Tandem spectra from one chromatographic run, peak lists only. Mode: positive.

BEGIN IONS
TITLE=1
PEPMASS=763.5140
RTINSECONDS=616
164.010 999
101.073 559
621.484 481
120.968 361
599.504 329
622.485 289
102.129 177
600.510 176
719.461 160
763.508 102
439.219 89
145.999 70
720.464 68
95.087 57
END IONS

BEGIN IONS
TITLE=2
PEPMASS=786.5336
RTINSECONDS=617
124.089 999
784.486 442
551.327 325
607.388 224
125.086 210
663.457 158
495.266 144
184.074 139
439.218 128
504.253 115
185.991 105
167.980 103
325.211 90
496.264 89
END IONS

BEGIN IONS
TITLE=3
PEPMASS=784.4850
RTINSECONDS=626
784.486 999
504.242 265
167.981 230
439.218 225
184.073 166
185.991 165
325.214 140
124.086 85
206.023 81
739.413 74
124.115 64
185.081 61
720.640 54
462.212 53
END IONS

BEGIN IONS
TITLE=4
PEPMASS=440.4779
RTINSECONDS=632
282.314 999
352.392 280
323.329 224
283.320 195
300.329 148
286.310 112
337.370 109
352.360 97
353.400 70
329.361 69
438.494 66
95.092 64
268.293 59
340.387 59
END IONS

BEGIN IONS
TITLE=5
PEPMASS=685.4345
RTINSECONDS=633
615.494 999
685.438 797
616.503 519
617.496 105
313.273 57
497.288 41
359.252 40
139.117 37
151.087 31
616.431 31
97.101 29
398.991 29
137.056 29
323.150 29
END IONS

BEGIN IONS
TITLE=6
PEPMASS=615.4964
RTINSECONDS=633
615.495 999
613.525 115
313.272 111
122.036 96
338.275 83
137.129 81
613.323 73
361.277 72
612.530 71
368.278 65
579.349 62
257.240 61
308.234 57
491.438 57
END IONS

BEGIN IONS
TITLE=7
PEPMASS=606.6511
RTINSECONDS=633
606.656 999
352.391 168
296.325 117
328.355 115
282.311 74
267.273 71
604.640 65
323.339 60
284.335 59
329.250 53
284.293 49
119.089 47
338.366 42
99.086 40
END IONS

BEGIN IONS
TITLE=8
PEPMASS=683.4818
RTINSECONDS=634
615.497 999
616.501 501
617.512 112
337.276 64
95.087 53
359.253 49
613.456 43
303.230 42
323.127 42
213.112 40
300.288 40
583.425 39
373.290 38
123.115 38
END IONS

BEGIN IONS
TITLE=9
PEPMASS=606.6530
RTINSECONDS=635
606.655 999
296.333 101
352.387 98
604.677 85
604.559 62
590.654 51
604.527 51
328.358 50
370.402 49
169.105 46
354.412 46
324.352 45
114.058 44
267.264 44
END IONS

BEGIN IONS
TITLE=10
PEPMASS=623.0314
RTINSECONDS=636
620.702 999
623.029 963
540.003 791
558.021 319
393.972 284
475.990 256
477.987 233
300.322 201
331.953 165
455.991 134
541.002 117
414.962 108
373.958 101
289.942 89
END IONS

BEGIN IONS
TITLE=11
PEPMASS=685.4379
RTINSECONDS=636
685.435 999
615.489 186
616.507 116
617.479 77
240.095 67
239.187 62
179.108 61
506.352 60
241.098 59
139.151 50
224.094 50
683.551 50
271.240 50
642.500 49
END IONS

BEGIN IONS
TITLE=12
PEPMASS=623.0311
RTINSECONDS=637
623.032 999
620.705 993
540.006 918
477.990 312
413.979 244
393.969 235
475.999 224
558.030 218
455.985 207
300.329 194
289.943 130
541.002 124
373.964 118
331.956 102
END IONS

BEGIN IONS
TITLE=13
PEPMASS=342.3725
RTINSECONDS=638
340.393 999
272.293 513
310.349 115
96.050 62
164.050 58
226.251 51
254.283 51
240.248 47
282.324 45
END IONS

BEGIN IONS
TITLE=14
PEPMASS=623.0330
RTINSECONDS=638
540.006 999
620.705 878
623.032 831
477.990 490
558.022 366
393.975 219
475.997 190
300.325 176
413.972 120
349.960 112
604.639 108
415.969 105
331.947 101
455.984 100
END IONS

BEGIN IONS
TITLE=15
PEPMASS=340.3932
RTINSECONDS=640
340.392 999
272.295 102
254.291 46
207.144 38
255.297 35
121.063 33
338.279 33
338.385 32
END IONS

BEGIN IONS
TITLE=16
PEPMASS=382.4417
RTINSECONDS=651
382.438 999
380.419 323
325.296 82
184.996 72
132.968 66
195.113 62
97.101 58
309.166 57
365.398 56
193.077 55
END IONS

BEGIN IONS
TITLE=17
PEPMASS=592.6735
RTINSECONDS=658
592.673 999
356.387 83
590.656 75
284.327 24
310.315 23
177.057 16
209.085 14
109.100 10
392.209 10
589.438 10
272.298 9
169.045 9
327.295 9
340.395 9
END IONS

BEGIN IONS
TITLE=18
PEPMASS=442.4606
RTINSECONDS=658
340.391 999
338.377 795
356.389 694
424.452 225
282.311 182
300.325 160
341.398 158
339.379 133
301.326 123
283.312 121
357.386 111
440.450 95
328.369 85
212.244 80
END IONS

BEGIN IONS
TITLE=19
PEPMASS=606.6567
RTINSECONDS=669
606.650 999
284.291 160
328.362 109
370.365 95
352.397 84
300.332 81
310.347 81
338.375 75
548.572 59
604.428 58
407.385 56
464.538 55
296.356 55
604.623 54
END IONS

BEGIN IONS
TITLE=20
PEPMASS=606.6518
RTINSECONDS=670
606.656 999
284.297 100
352.322 59
323.334 57
284.326 55
186.192 51
282.312 47
354.373 44
305.325 42
603.498 42
338.362 41
143.113 39
300.317 39
353.387 38
END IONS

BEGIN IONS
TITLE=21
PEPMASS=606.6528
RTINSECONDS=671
606.656 999
328.358 121
604.639 106
282.315 69
604.460 63
336.305 61
284.291 59
225.048 59
267.241 59
296.320 57
123.118 56
540.227 55
335.283 54
449.314 52
END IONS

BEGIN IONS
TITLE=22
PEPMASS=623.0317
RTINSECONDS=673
540.001 999
620.699 827
623.034 732
300.322 445
477.987 284
558.017 279
455.988 241
413.971 170
541.006 158
329.958 151
282.276 150
393.970 134
284.330 124
559.021 113
END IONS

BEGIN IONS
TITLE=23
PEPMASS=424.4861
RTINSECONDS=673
424.484 999
300.324 267
200.235 131
256.297 124
422.470 85
254.288 73
100.080 67
210.090 60
356.389 57
341.417 55
284.332 54
178.096 51
324.356 50
365.187 50
END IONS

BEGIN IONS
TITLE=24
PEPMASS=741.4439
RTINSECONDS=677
741.446 999
461.203 999
599.506 646
462.207 349
600.516 157
124.941 143
601.506 105
602.518 82
439.238 80
142.952 76
337.268 73
263.249 73
320.268 71
163.148 63
END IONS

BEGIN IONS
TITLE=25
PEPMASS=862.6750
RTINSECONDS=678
862.675 999
265.014 26
325.143 26
541.246 25
683.593 24
433.389 23
826.413 23
230.100 22
447.203 22
283.013 21
END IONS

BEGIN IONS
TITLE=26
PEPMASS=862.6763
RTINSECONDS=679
862.674 999
499.285 30
479.241 25
338.178 24
859.809 24
860.202 24
860.492 24
567.355 23
203.157 22
END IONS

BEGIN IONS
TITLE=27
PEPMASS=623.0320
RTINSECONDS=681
620.713 999
623.031 676
540.005 663
300.325 449
393.973 267
558.015 189
477.982 185
351.962 168
290.930 162
541.021 131
475.993 108
353.957 104
620.640 91
415.970 85
END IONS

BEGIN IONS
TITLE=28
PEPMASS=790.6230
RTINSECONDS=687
722.625 999
723.631 549
420.272 215
724.631 106
421.277 60
184.075 55
187.034 42
453.290 35
124.042 31
704.650 30
402.276 29
788.568 28
723.549 28
188.037 27
END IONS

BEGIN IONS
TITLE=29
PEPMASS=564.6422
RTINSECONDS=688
564.642 999
282.278 679
310.309 610
311.315 142
283.283 139
299.305 114
281.293 112
309.324 110
327.337 107
562.630 24
300.307 24
284.288 17
END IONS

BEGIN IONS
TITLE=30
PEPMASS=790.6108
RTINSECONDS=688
722.630 999
723.635 554
420.270 263
724.632 221
184.072 210
187.037 69
421.271 67
725.634 60
123.117 44
237.175 40
126.100 39
491.381 39
724.562 35
206.014 34
END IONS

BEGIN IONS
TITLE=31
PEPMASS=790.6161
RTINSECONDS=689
722.628 999
723.625 586
420.272 201
724.619 106
184.074 85
420.220 50
722.552 47
725.664 43
226.141 32
786.331 31
726.629 30
183.066 28
187.039 27
421.276 27
END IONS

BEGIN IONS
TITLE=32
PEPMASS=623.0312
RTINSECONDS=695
620.702 999
540.010 688
623.032 472
300.323 388
558.012 356
475.996 290
477.997 242
393.970 206
620.641 133
331.945 114
457.985 113
301.329 93
559.023 93
274.928 87
END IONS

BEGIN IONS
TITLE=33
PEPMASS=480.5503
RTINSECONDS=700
480.547 999
328.358 84
356.383 57
300.326 54
223.096 43
228.266 38
357.387 38
256.295 37
284.326 32
339.386 29
137.098 28
116.115 25
380.429 23
478.542 23
END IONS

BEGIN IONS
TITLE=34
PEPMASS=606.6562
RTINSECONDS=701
606.658 999
604.551 95
356.393 78
352.391 74
604.676 69
354.374 64
338.379 55
520.599 54
282.319 52
328.358 50
328.333 48
284.336 45
267.267 43
324.341 42
END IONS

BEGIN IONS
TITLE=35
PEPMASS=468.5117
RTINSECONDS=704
466.531 999
301.325 545
340.391 489
300.339 431
254.287 372
356.385 313
282.317 308
341.391 290
272.294 287
466.477 243
380.423 199
239.106 190
310.341 190
173.142 182
END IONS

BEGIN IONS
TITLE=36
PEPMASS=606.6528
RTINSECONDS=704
606.655 999
356.381 78
296.323 72
328.354 69
323.332 64
352.383 63
564.575 56
109.107 55
215.029 53
604.634 53
286.270 46
190.107 41
272.290 41
333.195 41
END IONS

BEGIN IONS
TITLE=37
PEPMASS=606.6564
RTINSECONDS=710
606.660 999
604.634 130
328.364 103
337.160 76
354.380 67
590.623 66
282.276 65
408.460 59
297.338 59
286.315 58
285.338 55
267.271 52
604.557 52
298.088 51
END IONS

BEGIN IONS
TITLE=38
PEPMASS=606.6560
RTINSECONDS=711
606.654 999
296.327 54
340.386 52
267.274 48
282.322 42
506.437 42
194.085 41
354.376 36
338.378 36
333.242 32
END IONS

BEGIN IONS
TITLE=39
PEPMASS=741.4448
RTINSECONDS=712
741.450 999
461.204 592
599.501 349
462.212 308
600.505 143
124.939 92
242.138 78
142.946 77
109.108 68
246.230 63
337.275 59
541.950 56
306.283 50
473.314 50
END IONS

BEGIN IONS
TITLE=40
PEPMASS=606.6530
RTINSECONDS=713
606.659 999
328.361 181
296.322 90
282.313 90
285.318 78
603.457 75
352.397 58
323.335 50
591.675 50
241.219 49
383.378 49
604.654 49
390.425 48
166.166 47
END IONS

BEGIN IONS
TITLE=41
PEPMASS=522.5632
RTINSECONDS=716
522.569 999
270.318 164
239.235 146
268.296 124
520.578 99
296.325 89
120.084 80
267.263 78
113.111 77
282.318 76
272.294 75
97.105 62
506.568 62
308.154 55
END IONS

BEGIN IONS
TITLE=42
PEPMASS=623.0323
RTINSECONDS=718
540.006 999
620.711 729
623.030 581
477.991 315
558.021 268
475.999 222
455.986 210
331.957 189
351.958 184
457.998 179
413.974 171
300.328 165
393.978 161
620.636 140
END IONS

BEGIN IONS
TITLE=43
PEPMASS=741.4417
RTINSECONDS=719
741.440 999
461.200 979
599.506 562
462.204 162
600.489 140
142.949 106
124.935 100
164.004 83
601.521 83
163.150 71
306.282 68
739.438 66
123.123 63
135.120 63
END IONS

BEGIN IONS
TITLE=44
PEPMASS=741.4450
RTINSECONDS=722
741.444 999
461.205 696
599.502 431
600.508 326
263.234 196
462.204 177
124.938 118
601.511 98
142.949 90
133.111 87
319.255 78
164.008 58
163.154 53
135.118 48
END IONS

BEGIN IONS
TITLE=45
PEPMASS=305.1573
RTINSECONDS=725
305.157 999
219.129 81
245.082 63
303.149 62
171.093 54
138.131 52
161.096 52
215.093 51
END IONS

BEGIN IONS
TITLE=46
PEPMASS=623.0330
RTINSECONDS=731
540.005 999
623.033 943
477.987 399
558.019 271
393.968 244
620.710 197
475.994 194
455.989 154
413.975 143
415.969 119
541.012 113
331.950 105
351.964 73
333.951 67
END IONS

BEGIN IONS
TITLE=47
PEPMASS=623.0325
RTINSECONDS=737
540.006 999
623.031 927
558.016 333
477.989 333
393.971 191
475.993 187
455.984 173
413.979 127
541.008 118
415.970 109
331.953 105
351.958 95
226.951 78
457.978 71
END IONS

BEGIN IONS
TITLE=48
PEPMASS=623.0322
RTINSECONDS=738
540.006 999
623.031 996
477.987 376
558.014 327
475.994 224
393.969 210
455.987 186
413.977 161
415.973 124
331.952 94
541.010 83
351.962 68
289.944 66
457.980 65
END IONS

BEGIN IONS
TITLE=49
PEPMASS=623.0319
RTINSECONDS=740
540.006 999
623.031 942
477.988 374
558.014 352
475.994 261
455.987 193
393.971 191
415.971 151
541.007 129
413.974 119
331.957 97
289.941 60
333.951 60
353.958 58
END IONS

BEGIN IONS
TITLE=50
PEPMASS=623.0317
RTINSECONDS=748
623.033 999
540.006 924
477.989 343
558.017 337
393.969 201
475.995 181
455.986 166
415.973 144
413.977 128
541.009 109
331.953 92
351.959 70
457.984 68
289.943 47
END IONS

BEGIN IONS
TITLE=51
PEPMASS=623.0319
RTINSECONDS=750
540.005 999
623.031 915
477.988 406
558.016 328
475.992 224
393.970 220
455.987 200
415.971 144
413.977 136
331.953 125
541.006 116
351.958 100
457.984 65
289.943 61
END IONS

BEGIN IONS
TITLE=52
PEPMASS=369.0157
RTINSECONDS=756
124.088 999
285.193 809
282.890 774
145.051 767
290.983 739
359.240 739
338.216 711
220.897 689
247.936 676
341.217 676
202.108 647
329.998 633
247.872 591
216.133 520
END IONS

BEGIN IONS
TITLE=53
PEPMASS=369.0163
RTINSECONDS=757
136.995 999
124.091 867
120.977 726
310.987 603
359.239 572
228.972 453
218.912 449
341.232 444
355.945 444
226.898 440
290.979 440
339.220 436
157.001 418
269.940 392
END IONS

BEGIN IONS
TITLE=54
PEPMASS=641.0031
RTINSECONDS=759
602.020 999
622.031 319
603.026 214
637.975 119
159.073 118
562.011 115
582.021 110
529.338 101
538.010 97
635.084 95
178.975 92
310.989 90
520.558 90
580.264 90
END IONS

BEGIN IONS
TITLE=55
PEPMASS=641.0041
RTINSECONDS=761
602.025 999
603.032 207
641.012 156
622.037 87
538.009 81
518.002 80
250.936 56
190.988 53
338.834 50
528.144 45
581.997 41
603.081 40
426.737 38
518.402 37
END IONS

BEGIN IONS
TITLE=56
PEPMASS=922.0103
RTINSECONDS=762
922.010 999
622.022 345
250.938 125
705.970 92
301.141 85
602.027 83
623.023 83
590.568 67
174.911 60
299.186 59
418.812 56
268.947 55
729.955 48
536.967 47
END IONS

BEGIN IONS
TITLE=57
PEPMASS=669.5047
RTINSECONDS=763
622.025 999
602.024 262
623.031 152
540.006 91
603.030 51
641.009 51
624.021 40
582.023 34
267.933 33
507.822 28
247.910 28
522.195 28
527.211 27
558.019 27
END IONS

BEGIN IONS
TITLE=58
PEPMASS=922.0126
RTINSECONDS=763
922.012 999
622.022 252
724.003 71
705.985 67
644.011 64
214.913 46
592.281 43
562.790 43
247.950 42
476.772 41
621.979 41
869.912 41
182.927 41
772.477 39
END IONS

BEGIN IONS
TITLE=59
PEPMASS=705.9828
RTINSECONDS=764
644.014 999
602.025 519
705.978 346
622.030 193
582.027 155
645.011 67
603.021 66
623.065 56
217.082 54
566.735 49
540.011 48
520.958 48
539.360 48
704.003 47
END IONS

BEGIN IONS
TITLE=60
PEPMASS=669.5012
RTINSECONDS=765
622.028 999
602.020 250
623.036 198
582.023 96
540.010 89
641.000 58
393.984 56
641.496 49
631.008 49
518.007 48
628.998 48
603.033 46
624.034 41
558.926 38
END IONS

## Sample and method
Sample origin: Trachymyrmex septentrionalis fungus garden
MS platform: maXis
Method: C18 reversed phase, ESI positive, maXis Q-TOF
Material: fungus garden
Extract: dichloromethane:methanol 2:1
Dataset: 3D Trachymyrmex septentrionalis fungus garden deconstruction
